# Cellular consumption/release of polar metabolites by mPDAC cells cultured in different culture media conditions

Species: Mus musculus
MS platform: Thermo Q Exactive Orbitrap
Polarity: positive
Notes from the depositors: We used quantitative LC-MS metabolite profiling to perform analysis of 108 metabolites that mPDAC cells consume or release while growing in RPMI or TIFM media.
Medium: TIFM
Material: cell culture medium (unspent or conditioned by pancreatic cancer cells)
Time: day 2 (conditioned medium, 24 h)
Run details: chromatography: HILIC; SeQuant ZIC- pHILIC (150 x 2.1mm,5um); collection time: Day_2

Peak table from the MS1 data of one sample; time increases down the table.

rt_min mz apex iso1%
13.32 157.081 1.3e5 -
13.34 320.215 1.4e5 -
13.34 171.077 6.2e4 -
13.34 201.088 5.3e4 -
13.34 253.192 4.1e4 -
13.36 183.975 4.7e4 -
13.38 201.113 4.0e4 -
13.40 168.153 1.4e5 -
13.40 173.118 5.8e4 -
13.40 103.087 5.1e4 -
13.42 161.129 7.4e4 -
13.44 391.961 4.5e4 -
13.44 274.937 4.2e4 -
13.46 140.082 4.2e4 -
13.48 164.931 1.2e5 -
13.50 137.071 8.4e4 -
13.52 131.082 4.7e4 -
13.52 173.129 4.1e4 -
13.54 133.093 9.4e4 -
13.54 250.179 4.4e4 -
13.54 424.010 4.3e4 -
13.56 354.337 8.5e4 -
13.56 120.066 6.6e4 -
13.56 139.051 5.7e4 -
13.58 136.043 6.2e4 -
13.60 163.108 8.1e4 -
13.60 138.059 5.7e4 -
13.62 401.888 4.1e4 -
13.68 316.189 7.7e4 -
13.70 239.150 3.8e4 -
13.70 396.917 3.7e4 -
13.72 105.043 8.4e5 -
13.72 186.945 5.2e4 -
13.72 180.087 4.4e4 -
13.74 261.122 4.5e5 16
13.76 137.071 2.9e5 8
13.76 302.148 9.0e4 -
13.76 176.092 5.5e4 -
13.88 423.994 3.9e4 -
13.94 161.097 9.0e4 -
13.94 212.088 5.8e4 -
13.98 104.107 8.7e5 -
13.98 405.201 5.8e4 -
13.98 139.051 5.4e4 -
13.98 133.061 4.8e4 -
14.00 169.095 1.7e5 -
14.00 159.519 7.5e4 -
14.00 160.181 7.4e4 -
14.00 138.092 5.7e4 -
14.00 638.074 4.4e4 -
14.00 151.087 3.8e4 -
14.02 84.081 4.2e5 -
14.02 147.105 1.3e5 -
14.02 130.092 1.1e5 -
14.02 212.106 9.8e4 -
14.02 363.048 5.8e4 -
14.02 359.205 5.7e4 -
14.02 89.098 5.5e4 -
14.02 208.134 5.3e4 -
14.02 147.125 4.9e4 -
14.02 190.958 4.2e4 -
14.02 134.045 4.2e4 -
14.02 163.076 4.0e4 -
14.02 297.042 4.0e4 -
14.02 147.137 3.9e4 -
14.02 128.082 3.8e4 -
14.02 198.002 3.8e4 -
14.04 152.130 2.6e5 -
14.04 212.106 9.2e4 -
14.04 135.104 7.4e4 -
14.04 135.123 7.2e4 -
14.04 191.103 5.5e4 -
14.04 213.095 5.3e4 -
14.04 865.307 4.1e4 -
14.04 213.124 4.0e4 -
14.04 275.104 4.0e4 -
14.04 159.577 3.9e4 -
14.07 231.070 1.3e5 -
14.07 235.081 6.2e4 -
14.07 315.159 5.1e4 -
14.07 469.017 4.9e4 -
14.07 155.082 4.8e4 -
14.07 251.136 4.3e4 -
14.07 218.212 4.0e4 -
14.07 164.129 4.0e4 -
14.07 236.114 4.0e4 -
14.07 183.975 3.8e4 -
14.09 129.103 7.6e5 -
14.09 358.202 3.8e5 -
14.09 148.111 2.5e5 -
14.09 154.131 6.1e4 -
14.09 137.083 6.0e4 -
14.09 209.075 4.5e4 -
14.09 252.110 4.1e4 -
14.09 662.501 4.0e4 -
14.09 141.066 4.0e4 -
14.11 191.077 3.2e5 -
14.11 147.121 1.1e5 -
14.11 197.097 6.9e4 -
14.11 364.222 6.2e4 -
14.11 225.091 5.6e4 -
14.11 360.325 4.5e4 -
14.11 146.093 3.8e4 -
14.11 314.180 3.7e4 -
14.13 147.118 1.8e5 -
14.13 147.095 1.1e5 -
14.13 212.085 8.0e4 -
14.13 147.129 7.4e4 -
14.13 147.101 5.2e4 -
14.13 155.118 4.2e4 -
14.13 196.081 4.2e4 -
14.13 419.317 4.2e4 -
14.13 276.145 4.1e4 -
14.13 221.018 4.1e4 -
14.13 289.054 4.0e4 -
14.15 266.135 9.7e4 -
14.15 159.520 6.7e4 -
14.15 129.076 5.8e4 -
14.15 168.070 4.5e4 -
14.15 753.796 4.2e4 -
14.15 234.134 3.9e4 -
14.15 481.018 3.9e4 -
14.17 130.050 1.6e5 -
14.17 147.131 6.1e4 -
14.17 440.386 5.2e4 -
14.19 147.097 8.9e4 -
14.19 340.349 4.7e4 -
14.19 250.052 4.7e4 -
14.19 198.124 3.9e4 -
14.23 104.074 5.4e4 -
14.23 86.097 3.8e4 -
14.25 424.006 6.2e4 -
14.25 104.067 4.6e4 -
14.27 79.990 5.4e4 -
14.29 193.095 5.9e4 -
14.29 335.159 4.5e4 -
14.35 452.882 6.0e4 -
14.37 424.048 6.0e4 -
14.37 111.056 3.8e4 -
14.39 74.079 1.7e5 -
14.39 274.995 5.3e4 -
14.39 250.995 4.4e4 -
14.39 166.123 4.2e4 -
14.39 122.082 4.0e4 -
14.41 374.904 4.4e4 -
14.41 119.082 4.1e4 -
14.43 638.093 7.9e4 -
14.45 245.196 6.2e4 -
14.45 213.095 5.0e4 -
14.45 753.794 4.7e4 -
14.45 75.070 4.3e4 -
14.45 184.731 3.7e4 -
14.47 74.079 4.1e5 -
14.47 418.895 7.2e4 -
14.47 159.464 5.8e4 -
14.47 106.972 4.5e4 -
14.49 181.167 1.2e5 -
14.49 181.202 9.5e4 -
14.49 188.129 7.5e4 -
14.49 375.939 6.5e4 -
14.49 164.137 5.0e4 -
14.51 181.164 5.4e5 -
14.51 297.961 9.7e4 -
14.51 130.108 8.7e4 -
14.51 76.030 7.0e4 -
14.51 138.058 6.8e4 -
14.51 294.444 6.4e4 -
14.51 294.207 6.0e4 -
14.51 411.558 4.7e4 -
14.53 181.192 9.1e4 -
14.53 138.067 6.2e4 -
14.53 122.007 5.9e4 -
14.53 90.458 5.7e4 -
14.53 134.111 5.3e4 -
14.53 102.889 4.4e4 -
14.55 181.120 3.7e5 -
14.55 181.155 3.6e5 -
14.55 181.102 2.2e5 -
14.55 638.077 1.7e5 -
14.55 424.001 1.2e5 -
14.55 163.109 1.0e5 -
14.55 271.362 8.0e4 -
14.55 384.582 7.8e4 -
14.55 180.947 7.6e4 -
14.55 541.365 7.4e4 -
14.55 84.064 6.3e4 -
14.55 115.618 6.3e4 -
14.55 273.961 5.3e4 -
14.57 181.117 4.1e5 -
14.57 159.516 2.1e5 -
14.57 75.070 1.4e5 -
14.57 865.308 1.2e5 -
14.57 181.194 1.0e5 -
14.57 170.118 9.4e4 -
14.57 356.372 8.8e4 -
14.57 216.327 8.7e4 -
14.57 90.042 5.9e4 -
14.57 79.115 5.5e4 -
14.57 506.437 5.3e4 -
14.59 74.079 6.1e5 -
